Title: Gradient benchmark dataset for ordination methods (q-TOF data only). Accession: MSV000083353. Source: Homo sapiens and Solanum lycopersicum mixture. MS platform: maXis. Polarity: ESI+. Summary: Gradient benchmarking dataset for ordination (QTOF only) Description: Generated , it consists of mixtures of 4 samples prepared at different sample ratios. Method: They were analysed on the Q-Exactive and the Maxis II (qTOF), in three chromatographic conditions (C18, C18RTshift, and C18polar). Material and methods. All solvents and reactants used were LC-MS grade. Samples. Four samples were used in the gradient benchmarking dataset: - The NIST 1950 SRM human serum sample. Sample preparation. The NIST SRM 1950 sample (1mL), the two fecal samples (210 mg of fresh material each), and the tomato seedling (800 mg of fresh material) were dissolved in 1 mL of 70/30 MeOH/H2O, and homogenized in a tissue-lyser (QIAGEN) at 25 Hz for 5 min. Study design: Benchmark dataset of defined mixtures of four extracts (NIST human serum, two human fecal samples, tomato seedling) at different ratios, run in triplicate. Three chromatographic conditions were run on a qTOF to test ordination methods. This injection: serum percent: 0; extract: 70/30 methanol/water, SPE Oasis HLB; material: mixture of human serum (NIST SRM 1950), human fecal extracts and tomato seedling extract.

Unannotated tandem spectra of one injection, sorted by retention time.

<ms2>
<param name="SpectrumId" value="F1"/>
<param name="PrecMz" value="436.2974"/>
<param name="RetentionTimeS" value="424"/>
<MZ>136.0369 137.0395 152.0324 154.0479 180.0274 204.0628 218.0793 222.0746 232.0946 236.0887 246.1098 250.1048 260.1265 264.1196 265.2503 278.1365 292.1549 306.1680 400.2816 401.2845 418.2911 419.2955</MZ>
<RelativeIntensity>100 8 31 30 16 12 19 10 16 12 13 12 8 14 8 11 9 9 26 9 82 19</RelativeIntensity>
</ms2>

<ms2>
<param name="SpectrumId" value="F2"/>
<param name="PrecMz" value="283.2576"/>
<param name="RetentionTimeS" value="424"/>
<MZ>91.0512 93.0678 95.0831 97.0623 97.0988 105.0678 107.0830 109.0981 111.0782 111.1148 121.0989 122.1040 123.1152 125.0935 135.1145 139.1093 149.1308 153.1274 163.1459 177.1613 191.1764 247.2386</MZ>
<RelativeIntensity>18 63 63 48 27 14 100 39 29 13 83 10 12 20 82 20 44 13 19 17 15 10</RelativeIntensity>
</ms2>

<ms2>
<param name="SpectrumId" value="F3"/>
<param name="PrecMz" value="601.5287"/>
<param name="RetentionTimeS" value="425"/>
<MZ>121.0990 125.0938 135.1145 139.1095 149.1302 153.1254 163.1461 167.1409 177.1616 181.1565 185.1516 191.1775 195.1725 199.1674 209.1880 213.1831 247.2398 248.2435 265.2504 266.2536 283.2607 284.2642</MZ>
<RelativeIntensity>8 8 16 14 18 16 16 14 16 14 7 13 15 10 11 9 73 14 100 20 67 13</RelativeIntensity>
</ms2>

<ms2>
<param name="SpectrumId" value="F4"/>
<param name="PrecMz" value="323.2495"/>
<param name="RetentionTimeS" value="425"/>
<MZ>81.0684 93.0674 95.0828 97.0626 107.0822 109.0967 121.0985 125.0952 131.0820 135.1150 139.1072 147.1131 149.1323 153.1294 163.1459 167.1399 177.1608 191.1771 247.2395 265.2477 321.2079 323.2542</MZ>
<RelativeIntensity>18 42 65 20 70 26 46 23 18 100 29 18 51 18 33 18 29 24 21 30 22 26</RelativeIntensity>
</ms2>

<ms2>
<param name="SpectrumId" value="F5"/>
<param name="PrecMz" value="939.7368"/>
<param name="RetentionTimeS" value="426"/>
<MZ>339.2179 357.2282 358.2315 375.2390 639.4818 640.4850 641.4882</MZ>
<RelativeIntensity>17 46 8 9 100 37 8</RelativeIntensity>
</ms2>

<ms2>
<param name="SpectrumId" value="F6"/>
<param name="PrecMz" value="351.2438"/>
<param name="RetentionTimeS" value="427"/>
<MZ>95.0807 105.0474 105.0691 109.0962 123.0800 133.0962 179.1190 179.1394 180.1455 188.0894 309.1746 339.2163 349.2724 351.2460</MZ>
<RelativeIntensity>4 4 3 4 6 6 5 24 6 4 3 4 6 100</RelativeIntensity>
</ms2>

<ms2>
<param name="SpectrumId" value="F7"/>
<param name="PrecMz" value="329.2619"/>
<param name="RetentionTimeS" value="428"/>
<MZ>79.0518 81.0667 91.0514 93.0684 95.0831 96.0877 97.0627 105.0657 107.0829 109.0982 110.1003 121.0984 122.1002 123.1139 135.1146 149.1311 240.2650 251.2377</MZ>
<RelativeIntensity>8 12 16 22 100 10 4 4 25 48 4 25 6 12 26 11 13 3</RelativeIntensity>
</ms2>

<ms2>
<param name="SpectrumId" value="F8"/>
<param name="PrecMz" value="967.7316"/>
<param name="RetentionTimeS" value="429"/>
<MZ>339.2185 340.2209 357.2270 358.2312 375.2391 639.4822 640.4858 667.4761 668.4781 669.4785</MZ>
<RelativeIntensity>16 4 49 8 11 31 10 100 34 7</RelativeIntensity>
</ms2>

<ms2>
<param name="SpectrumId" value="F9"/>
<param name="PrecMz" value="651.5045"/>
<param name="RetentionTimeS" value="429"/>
<MZ>323.2538 351.2481 352.2512</MZ>
<RelativeIntensity>12 100 17</RelativeIntensity>
</ms2>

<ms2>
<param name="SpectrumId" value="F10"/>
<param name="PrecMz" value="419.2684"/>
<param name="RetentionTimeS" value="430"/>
<MZ>95.0832 125.0181 136.0375 137.0577 137.0923 138.0613 147.1162 154.0474 163.1115 165.0900 183.0621 203.1055 205.1240 207.0987 317.2445 318.2448 321.2148 339.2143 341.2419 357.2304 359.2535 419.2741</MZ>
<RelativeIntensity>2 2 4 12 2 2 2 2 2 5 5 4 3 2 5 2 2 3 2 3 5 100</RelativeIntensity>
</ms2>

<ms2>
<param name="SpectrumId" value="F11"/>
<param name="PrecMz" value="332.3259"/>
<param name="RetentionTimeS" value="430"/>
<MZ>81.0668 91.0520 92.0546 98.9731 107.0835 109.0978 119.0824 131.0831 203.1036 240.2660 241.2708 257.2239 332.3272</MZ>
<RelativeIntensity>3 69 5 3 5 4 15 4 4 100 18 7 65</RelativeIntensity>
</ms2>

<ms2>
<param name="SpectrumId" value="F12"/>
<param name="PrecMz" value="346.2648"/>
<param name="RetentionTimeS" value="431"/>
<MZ>95.0836 98.9742 105.0665 109.0664 123.0777 135.1158 179.1025 179.1413 245.1072 255.1275 265.1451 267.1617 269.1385 295.1908 301.1716 313.2058 317.1741 331.2562 335.1822 336.2299 339.2178</MZ>
<RelativeIntensity>4 11 4 5 9 4 7 100 4 4 4 5 5 21 5 5 4 4 4 5 9</RelativeIntensity>
</ms2>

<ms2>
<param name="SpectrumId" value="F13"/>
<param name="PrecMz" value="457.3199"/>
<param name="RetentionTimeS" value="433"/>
<MZ>91.0539 133.1022 135.1112 145.1003 149.0971 151.1128 159.0464 159.1156 161.1315 165.0893 213.1635 228.1829 229.1988 271.2076 295.1937 321.2746 322.2712 323.2029 438.3018 455.2799 455.3329 457.3253</MZ>
<RelativeIntensity>2 2 2 4 5 2 2 2 3 21 2 2 2 5 5 14 3 2 2 2 17 100</RelativeIntensity>
</ms2>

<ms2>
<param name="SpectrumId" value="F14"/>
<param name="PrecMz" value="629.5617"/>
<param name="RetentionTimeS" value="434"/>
<MZ>81.0680 93.0667 95.0837 97.1012 107.0825 109.0992 111.1140 121.0992 123.1138 135.1148 137.1302 149.1309 163.1467 165.1616 177.1623 179.1751 205.1949 261.2555 262.2583 279.2663 297.2769 298.2784</MZ>
<RelativeIntensity>13 10 62 13 14 79 8 77 34 92 17 32 10 13 13 15 7 100 24 39 45 8</RelativeIntensity>
</ms2>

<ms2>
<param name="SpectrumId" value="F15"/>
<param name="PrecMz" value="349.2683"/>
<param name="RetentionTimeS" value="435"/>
<MZ>93.0703 95.0846 109.0620 121.0988 123.0792 124.0796 135.0798 135.1139 136.0403 137.0928 147.1171 149.1331 179.1391 180.1433 233.1799 249.1826 275.1981 293.2066 294.2108 295.1907 331.2640 349.2715</MZ>
<RelativeIntensity>6 7 14 5 100 6 10 5 6 18 5 6 52 13 5 5 10 79 14 11 6 39</RelativeIntensity>
</ms2>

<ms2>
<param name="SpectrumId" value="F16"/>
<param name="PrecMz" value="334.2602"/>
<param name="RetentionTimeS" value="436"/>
<MZ>91.0523 92.0549 98.9744 105.0668 119.0810 123.1149 240.2678 241.2714 295.1935 332.3286</MZ>
<RelativeIntensity>49 8 7 4 6 4 100 26 13 42</RelativeIntensity>
</ms2>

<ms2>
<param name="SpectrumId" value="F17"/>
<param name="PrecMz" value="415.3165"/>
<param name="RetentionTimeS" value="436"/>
<MZ>95.0838 109.0642 137.0572 138.0616 145.0997 147.1142 151.0719 159.1113 161.1265 163.0697 177.0870 189.0887 191.1051 203.1048 207.0980 217.1207 253.1896 271.2057 272.2093</MZ>
<RelativeIntensity>3 4 100 9 4 4 5 3 5 4 15 6 6 6 6 4 5 7 3</RelativeIntensity>
</ms2>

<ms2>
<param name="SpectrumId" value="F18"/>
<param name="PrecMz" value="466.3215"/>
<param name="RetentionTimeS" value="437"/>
<MZ>155.0126 165.0889 294.3116 295.3174 312.3211 392.2880 448.3161 463.2993 464.3036 466.3232</MZ>
<RelativeIntensity>4 8 100 21 17 3 3 6 5 5</RelativeIntensity>
</ms2>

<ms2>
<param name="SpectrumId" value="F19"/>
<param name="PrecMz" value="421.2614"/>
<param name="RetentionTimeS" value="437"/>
<MZ>93.0662 98.9567 98.9817 121.0985 125.0206 137.0607 138.0619 141.1247 155.0093 156.0110 183.0376 191.1435 207.1013 263.0346 295.1506 296.1451 317.2459 339.2155 355.2099 359.2471 419.2207 419.2726</MZ>
<RelativeIntensity>10 6 16 18 6 10 11 6 58 10 31 6 8 5 14 6 11 13 6 11 9 100</RelativeIntensity>
</ms2>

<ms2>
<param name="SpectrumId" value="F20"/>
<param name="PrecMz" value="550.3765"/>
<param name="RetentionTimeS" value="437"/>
<MZ>86.0952 104.1049 124.9972 184.0714 185.0798 367.3230 532.3708 550.3834</MZ>
<RelativeIntensity>3 13 5 100 4 4 3 13</RelativeIntensity>
</ms2>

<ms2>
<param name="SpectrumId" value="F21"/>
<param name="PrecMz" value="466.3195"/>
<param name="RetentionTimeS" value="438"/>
<MZ>165.0888 294.3138 295.3158 312.3244 313.3261 392.2913 448.3159</MZ>
<RelativeIntensity>4 100 20 19 6 6 4</RelativeIntensity>
</ms2>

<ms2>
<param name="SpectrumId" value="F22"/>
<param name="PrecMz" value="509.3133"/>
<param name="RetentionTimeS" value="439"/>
<MZ>98.9816 107.0792 109.1000 123.0360 123.0784 131.0847 147.1130 155.0088 156.0143 173.0190 212.1399 229.0443 256.2553 283.2589 321.1892 335.1940 373.2155 373.2491 379.2523 445.2635 506.3651 507.3223</MZ>
<RelativeIntensity>34 4 4 4 6 5 5 100 5 7 4 11 4 6 4 5 5 4 5 4 4 8</RelativeIntensity>
</ms2>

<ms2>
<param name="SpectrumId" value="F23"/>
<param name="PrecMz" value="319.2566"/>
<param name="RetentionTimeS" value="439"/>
<MZ>80.0531 91.0512 93.0700 95.0474 95.0833 105.0664 107.0868 113.0577 114.0648 115.0604 119.0829 121.0969 131.0841 133.0998 145.1022 147.1114 165.0879 166.0904 172.1207 173.1307 210.9214 237.0246</MZ>
<RelativeIntensity>4 11 10 30 6 10 7 100 5 5 15 5 10 7 6 6 24 7 7 8 4 6</RelativeIntensity>
</ms2>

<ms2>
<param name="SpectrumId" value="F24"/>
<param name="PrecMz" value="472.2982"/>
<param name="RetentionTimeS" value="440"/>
<MZ>134.0590 153.0387 160.0370 178.0483 179.0518 196.0589 197.0633 220.0572 238.0688 316.2974 354.2424 372.2496 472.3017</MZ>
<RelativeIntensity>7 4 13 51 8 100 8 4 4 4 6 8 21</RelativeIntensity>
</ms2>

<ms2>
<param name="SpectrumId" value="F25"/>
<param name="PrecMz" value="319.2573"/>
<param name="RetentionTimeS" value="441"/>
<MZ>91.0513 93.0673 95.0470 95.0836 105.0666 107.0816 109.1000 113.0574 114.0617 117.0673 119.0848 121.0978 131.0819 133.0988 135.1153 145.1013 147.1147 153.0917 157.0975 165.0893 171.1154 187.1449</MZ>
<RelativeIntensity>8 8 53 5 12 6 6 100 5 5 8 7 7 6 6 8 4 4 4 12 3 4</RelativeIntensity>
</ms2>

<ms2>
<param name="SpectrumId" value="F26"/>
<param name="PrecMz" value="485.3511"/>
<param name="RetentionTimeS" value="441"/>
<MZ>144.0808 145.0830 146.0494 156.0870 159.0917 162.0909 186.0609 188.0689 189.0717 208.0989 319.2609 321.2736 322.2755 483.3463 485.3562</MZ>
<RelativeIntensity>2 2 1 1 3 2 2 3 1 1 2 28 7 1 100</RelativeIntensity>
</ms2>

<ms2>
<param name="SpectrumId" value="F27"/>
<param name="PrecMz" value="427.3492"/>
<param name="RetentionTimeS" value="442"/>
<MZ>137.0934 151.0738 165.0891 166.0927 189.0922 205.1219</MZ>
<RelativeIntensity>5 4 100 10 3 12</RelativeIntensity>
</ms2>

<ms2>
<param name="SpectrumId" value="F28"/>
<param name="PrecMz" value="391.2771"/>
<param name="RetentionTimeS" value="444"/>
<MZ>109.0632 137.0575 138.0603 149.0942 151.0722 163.0729 164.0806 165.0897 166.0924 177.0893 178.0929 191.1032 192.1076 205.1200 373.2686</MZ>
<RelativeIntensity>4 100 7 5 4 14 3 40 5 59 7 23 4 4 4</RelativeIntensity>
</ms2>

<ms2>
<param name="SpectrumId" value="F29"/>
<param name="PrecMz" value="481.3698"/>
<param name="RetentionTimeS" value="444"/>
<MZ>132.0787 144.0790 145.0818 156.0811 174.0899 186.0890 203.1151 481.3730</MZ>
<RelativeIntensity>6 100 10 9 6 4 25 3</RelativeIntensity>
</ms2>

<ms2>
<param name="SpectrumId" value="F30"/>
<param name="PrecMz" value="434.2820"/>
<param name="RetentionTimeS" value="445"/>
<MZ>81.0660 95.0809 107.0849 108.0387 109.0975 123.1152 133.1006 136.0369 137.0410 141.1263 147.1112 151.1447 154.0488 157.0630 199.1103 245.2246 253.2487 263.2419 276.1594 281.2400 398.2722 416.2740</MZ>
<RelativeIntensity>3 5 7 4 5 12 7 100 4 11 5 4 43 5 6 7 4 4 4 5 4 8</RelativeIntensity>
</ms2>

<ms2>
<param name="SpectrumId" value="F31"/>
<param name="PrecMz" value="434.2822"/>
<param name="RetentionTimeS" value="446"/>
<MZ>95.0839 97.0985 107.0827 108.0426 109.0983 123.1145 136.0371 137.0407 141.1249 147.1136 154.0474 155.0511 169.1573 245.2266 253.2523 263.2328 276.1558 398.2629 416.2751</MZ>
<RelativeIntensity>7 3 5 6 7 11 100 7 12 3 39 3 4 5 7 5 6 4 10</RelativeIntensity>
</ms2>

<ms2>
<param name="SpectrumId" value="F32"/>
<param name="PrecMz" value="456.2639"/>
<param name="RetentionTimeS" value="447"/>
<MZ>161.1291 165.0870 438.2559 439.2613 440.2796 456.2680</MZ>
<RelativeIntensity>2 9 74 24 3 100</RelativeIntensity>
</ms2>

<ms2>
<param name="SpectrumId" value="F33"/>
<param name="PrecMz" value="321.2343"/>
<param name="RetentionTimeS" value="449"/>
<MZ>91.0520 93.0682 95.0475 95.0823 105.0673 107.0823 109.1001 113.0569 119.0826 121.0985 131.0840 133.0985 135.1156 145.0984 147.1149 159.1152 161.1309 171.1152 173.1287 175.1458 245.2214 321.2368</MZ>
<RelativeIntensity>39 34 47 22 48 36 20 100 39 43 35 52 28 77 35 38 20 36 19 24 21 23</RelativeIntensity>
</ms2>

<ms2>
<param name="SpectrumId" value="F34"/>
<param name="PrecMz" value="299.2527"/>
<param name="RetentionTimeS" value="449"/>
<MZ>81.0654 91.0533 93.0671 95.0842 105.0669 107.0832 109.0980 119.0836 121.1008 123.1146 131.0843 133.0981 135.1147 137.0947 141.1252 142.1259 147.1144 161.1294 169.1590 175.1464 183.1718 245.2250</MZ>
<RelativeIntensity>32 31 25 100 45 79 94 42 19 97 28 49 24 18 58 23 44 25 26 21 24 34</RelativeIntensity>
</ms2>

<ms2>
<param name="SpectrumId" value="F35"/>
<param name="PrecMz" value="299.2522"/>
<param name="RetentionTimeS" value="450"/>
<MZ>79.0518 81.0680 91.0515 93.0657 95.0835 97.0999 105.0683 107.0829 109.0986 111.1128 119.0834 121.0992 123.1151 133.0985 135.1150 137.1296 141.1246 147.1148 161.1297 169.1552 183.1717 245.2202</MZ>
<RelativeIntensity>16 34 23 19 100 13 35 53 76 10 39 19 81 38 19 9 60 35 10 11 13 10</RelativeIntensity>
</ms2>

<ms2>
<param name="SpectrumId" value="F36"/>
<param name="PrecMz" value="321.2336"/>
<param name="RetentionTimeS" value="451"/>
<MZ>91.0523 93.0702 95.0456 95.0842 105.0691 107.0835 109.0992 113.0570 119.0822 121.0984 123.1150 131.0843 133.0960 135.1144 145.0981 147.1142 159.1151 161.1324 171.1138 173.1309 175.1467 321.2361</MZ>
<RelativeIntensity>15 15 17 21 20 17 12 43 12 25 8 15 9 12 28 14 23 17 12 10 12 100</RelativeIntensity>
</ms2>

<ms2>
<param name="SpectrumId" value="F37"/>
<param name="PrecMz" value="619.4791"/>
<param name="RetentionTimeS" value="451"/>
<MZ>321.2372 322.2407</MZ>
<RelativeIntensity>100 20</RelativeIntensity>
</ms2>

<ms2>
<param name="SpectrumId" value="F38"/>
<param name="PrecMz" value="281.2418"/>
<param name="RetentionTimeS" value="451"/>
<MZ>79.0500 81.0674 83.0445 91.0517 93.0678 95.0846 96.0869 97.0633 97.0967 105.0674 107.0834 109.0988 119.0853 121.0994 123.1147 133.0982 134.1040 135.1160 137.1281 147.1164 175.1449 183.1725</MZ>
<RelativeIntensity>20 37 7 53 19 100 17 7 7 61 49 70 45 23 41 35 9 14 9 28 8 9</RelativeIntensity>
</ms2>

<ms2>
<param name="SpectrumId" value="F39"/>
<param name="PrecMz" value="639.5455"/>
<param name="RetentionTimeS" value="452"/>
<MZ>95.0834 109.0988 111.1146 121.0989 123.1144 135.1140 141.1251 149.1307 175.1457 235.2390 245.2238 253.2500 263.2341 281.2451 282.2488 287.2702 299.2557 300.2590 305.2812 323.2914 343.2181 355.2128</MZ>
<RelativeIntensity>10 10 7 12 12 10 37 7 9 7 21 32 24 35 7 10 100 19 8 16 12 9</RelativeIntensity>
</ms2>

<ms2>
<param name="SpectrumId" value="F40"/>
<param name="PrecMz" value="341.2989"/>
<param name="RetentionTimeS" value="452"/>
<MZ>81.0676 91.0512 93.0669 95.0831 97.0985 105.0671 107.0843 109.0988 119.0828 120.0874 121.0987 123.1149 133.0981 135.1139 147.1152 149.1298 161.1280 163.1461 175.1449 205.1915 337.2045 338.2029</MZ>
<RelativeIntensity>21 49 54 88 11 60 62 72 46 14 100 16 41 61 33 28 21 11 18 16 48 13</RelativeIntensity>
</ms2>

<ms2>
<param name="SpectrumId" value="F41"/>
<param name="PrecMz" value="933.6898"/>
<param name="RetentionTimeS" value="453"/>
<MZ>337.2013 355.2117 356.2153 360.2744 373.2232 421.3112 421.8142 635.4502 636.4531 637.4571</MZ>
<RelativeIntensity>8 36 7 6 11 4 4 100 37 8</RelativeIntensity>
</ms2>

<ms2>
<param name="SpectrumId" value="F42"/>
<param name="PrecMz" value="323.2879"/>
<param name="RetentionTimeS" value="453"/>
<MZ>79.0538 81.0658 91.0519 93.0682 95.0834 97.0634 105.0680 107.0836 109.0993 113.0571 119.0839 121.0997 123.1142 133.0996 135.1158 137.0955 147.1158 149.1312 161.1293 175.1461 177.1602 205.1941</MZ>
<RelativeIntensity>13 13 40 50 100 15 61 52 55 11 31 83 27 44 49 10 23 16 15 10 11 11</RelativeIntensity>
</ms2>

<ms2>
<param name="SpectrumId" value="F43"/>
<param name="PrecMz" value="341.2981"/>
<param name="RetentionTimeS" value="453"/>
<MZ>79.0515 81.0677 91.0517 93.0674 95.0832 96.0865 105.0673 107.0829 109.0988 119.0830 121.0984 122.1013 123.1143 133.0989 135.1141 147.1146 149.1303 161.1302 175.1456 191.1776 205.1929 287.2676</MZ>
<RelativeIntensity>14 17 53 59 95 12 60 71 69 42 100 9 22 65 66 30 24 22 20 11 10 10</RelativeIntensity>
</ms2>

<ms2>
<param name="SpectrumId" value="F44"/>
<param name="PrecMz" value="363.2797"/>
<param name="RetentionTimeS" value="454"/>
<MZ>79.0507 98.9740 116.9822 119.0833 152.1049 154.0968 160.1198 162.1071 163.1421 166.1187 169.1227 171.1153 178.1246 179.1346 181.1199 211.0985 303.1903 304.1981 321.2056 322.2115 339.2197 363.2827</MZ>
<RelativeIntensity>4 17 7 5 7 4 8 4 4 5 5 6 12 4 10 4 10 5 32 19 11 100</RelativeIntensity>
</ms2>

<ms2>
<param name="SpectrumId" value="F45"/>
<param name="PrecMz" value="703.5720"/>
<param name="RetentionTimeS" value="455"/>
<MZ>190.1278 360.2762 360.7776 363.2835 364.2871</MZ>
<RelativeIntensity>4 13 7 100 21</RelativeIntensity>
</ms2>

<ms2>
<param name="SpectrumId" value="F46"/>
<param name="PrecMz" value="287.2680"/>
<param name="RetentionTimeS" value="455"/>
<MZ>91.0519 93.0679 95.0837 105.0667 107.0825 109.0976 119.0829 121.0983 133.0995 135.1146 147.1139 148.1227 149.1299 161.1311 162.1339 163.1463 175.1447 189.1644 191.1796 203.1781 205.1938 287.2713</MZ>
<RelativeIntensity>45 73 48 53 49 16 42 100 41 47 48 9 22 37 11 13 34 17 27 8 21 51</RelativeIntensity>
</ms2>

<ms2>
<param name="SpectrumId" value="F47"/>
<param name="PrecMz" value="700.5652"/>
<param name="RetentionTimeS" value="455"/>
<MZ>190.1281 199.1332 360.2762 360.7777 361.2803 363.2835 364.2872</MZ>
<RelativeIntensity>9 6 29 13 3 100 8</RelativeIntensity>
</ms2>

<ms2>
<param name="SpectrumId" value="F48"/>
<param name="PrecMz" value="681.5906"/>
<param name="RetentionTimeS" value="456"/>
<MZ>95.0831 107.0824 109.0989 121.0991 123.1138 133.0985 135.1146 137.1301 147.1158 149.1308 151.1444 161.1299 163.1459 175.1468 189.1619 191.1775 205.1927 287.2699 288.2732 305.2812 323.2915 324.2967</MZ>
<RelativeIntensity>29 22 41 55 27 23 66 14 29 32 13 26 15 28 16 22 25 65 14 50 100 17</RelativeIntensity>
</ms2>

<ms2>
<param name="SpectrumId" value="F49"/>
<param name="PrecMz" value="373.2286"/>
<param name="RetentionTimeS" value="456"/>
<MZ>91.0540 95.0471 95.0853 105.0684 113.0579 125.0203 132.9947 133.0998 135.1121 145.1006 149.0158 150.9687 157.0128 163.0361 179.0470 207.0453 212.9812 247.9302 291.2316 309.2597 335.2852 373.2314</MZ>
<RelativeIntensity>4 15 11 6 30 9 5 5 6 6 5 6 4 6 4 4 4 4 11 8 4 100</RelativeIntensity>
</ms2>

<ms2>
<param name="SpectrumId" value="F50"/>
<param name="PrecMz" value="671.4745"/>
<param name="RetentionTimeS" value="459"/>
<MZ>125.0194 321.2396 322.2394 373.2315 374.2342 375.2394</MZ>
<RelativeIntensity>5 15 3 100 19 3</RelativeIntensity>
</ms2>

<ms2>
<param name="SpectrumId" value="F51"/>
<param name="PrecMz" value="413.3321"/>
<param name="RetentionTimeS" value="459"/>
<MZ>109.0963 111.0790 123.0348 145.0972 151.0732 159.0739 162.0615 165.0892 175.1097 177.0881 178.0923 188.0787 189.0883 191.1041 192.1062 203.1052 205.1213 217.1229 231.1387 251.0844 321.2074 413.3339</MZ>
<RelativeIntensity>6 4 4 7 46 7 4 7 5 100 7 4 10 26 4 17 4 4 6 5 8 6</RelativeIntensity>
</ms2>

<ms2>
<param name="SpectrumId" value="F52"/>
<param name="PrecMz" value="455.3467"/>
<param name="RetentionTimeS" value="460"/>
<MZ>107.0838 109.0943 119.0845 121.0994 133.0987 135.0805 135.1182 175.1456 177.0885 177.1599 189.1647 191.1805 199.1445 201.1634 215.1814 246.0764 337.1971 338.2158 355.2177 427.3555 437.3208 455.3471</MZ>
<RelativeIntensity>11 7 13 7 10 8 12 16 12 19 7 7 13 15 7 7 7 7 15 9 7 100</RelativeIntensity>
</ms2>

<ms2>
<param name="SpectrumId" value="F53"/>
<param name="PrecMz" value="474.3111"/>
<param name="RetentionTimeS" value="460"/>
<MZ>134.0596 153.0407 160.0374 165.0911 178.0473 179.0539 196.0585 197.0601 355.2148</MZ>
<RelativeIntensity>5 6 19 3 60 5 100 9 4</RelativeIntensity>
</ms2>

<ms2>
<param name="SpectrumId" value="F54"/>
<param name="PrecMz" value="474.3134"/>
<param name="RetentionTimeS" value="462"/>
<MZ>132.0435 134.0576 153.0391 160.0383 178.0482 179.0510 196.0586 197.0619</MZ>
<RelativeIntensity>4 9 4 19 59 5 100 8</RelativeIntensity>
</ms2>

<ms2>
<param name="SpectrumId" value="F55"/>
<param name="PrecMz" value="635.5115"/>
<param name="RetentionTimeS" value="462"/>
<MZ>95.0589 153.0478 177.0879 279.1058 319.2114 321.1925 321.2371 321.2886 322.2402 323.1399 337.1741 337.2061 337.2704 338.2675 339.2122 355.2109 356.2111 396.1629 423.2850 575.3285 633.4011 635.5131</MZ>
<RelativeIntensity>3 4 4 4 5 7 100 4 23 3 4 10 35 8 5 8 5 3 8 4 4 5</RelativeIntensity>
</ms2>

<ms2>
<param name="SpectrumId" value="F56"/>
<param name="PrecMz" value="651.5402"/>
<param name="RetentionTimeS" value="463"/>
<MZ>138.0514 165.0902 168.0622 186.0714 204.0845 229.1432 337.2688 338.2730 355.2088 378.2678 593.2703 622.0323</MZ>
<RelativeIntensity>12 4 7 5 10 6 100 13 6 4 3 5</RelativeIntensity>
</ms2>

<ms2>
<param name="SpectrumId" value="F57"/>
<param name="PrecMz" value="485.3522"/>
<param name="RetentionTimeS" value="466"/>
<MZ>144.0788 149.0948 156.9542 165.0874 170.0908 178.0494 186.0594 187.0671 229.0800 250.0770 316.3002 321.2741 322.2755 465.3488 483.3425 485.3550</MZ>
<RelativeIntensity>2 2 2 4 2 2 2 2 2 2 7 38 7 2 2 100</RelativeIntensity>
</ms2>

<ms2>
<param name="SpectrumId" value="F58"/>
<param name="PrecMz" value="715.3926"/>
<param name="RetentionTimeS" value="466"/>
<MZ>97.0314 149.1288 171.1144 183.0650 185.0421 243.0851 247.1236 307.2309 321.0922 335.2546 337.1586 337.2087 345.1991 361.2307 375.2528 377.2642 465.2042 466.2121 491.2578 492.2557 493.2672 715.3977</MZ>
<RelativeIntensity>1 1 1 2 2 2 2 2 1 2 1 3 2 2 2 8 12 2 28 6 2 100</RelativeIntensity>
</ms2>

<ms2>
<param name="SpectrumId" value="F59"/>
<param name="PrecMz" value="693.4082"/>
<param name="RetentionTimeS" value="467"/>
<MZ>93.0617 95.0831 107.0790 109.1000 121.1000 147.1160 171.1162 189.0029 189.1227 207.1348 281.1733 282.1688 307.2234 308.2314 355.2079 377.2640 413.1847 513.3524 514.3576 515.3555 691.4001 693.4019</MZ>
<RelativeIntensity>10 8 10 10 10 19 19 9 15 41 60 9 100 19 12 18 8 60 30 9 27 7</RelativeIntensity>
</ms2>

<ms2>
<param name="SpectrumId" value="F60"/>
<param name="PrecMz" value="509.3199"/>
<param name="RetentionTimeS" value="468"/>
<MZ>95.0831 104.1048 107.0834 135.0775 161.0945 165.0528 165.0887 166.0421 166.0896 173.1308 184.0682 187.1102 190.0979 204.1189 205.1194 206.1221 236.0935 245.0458 246.0488 247.0451 285.0745 286.0795</MZ>
<RelativeIntensity>6 5 4 3 3 3 76 4 5 4 5 4 3 3 69 7 3 100 15 4 50 6</RelativeIntensity>
</ms2>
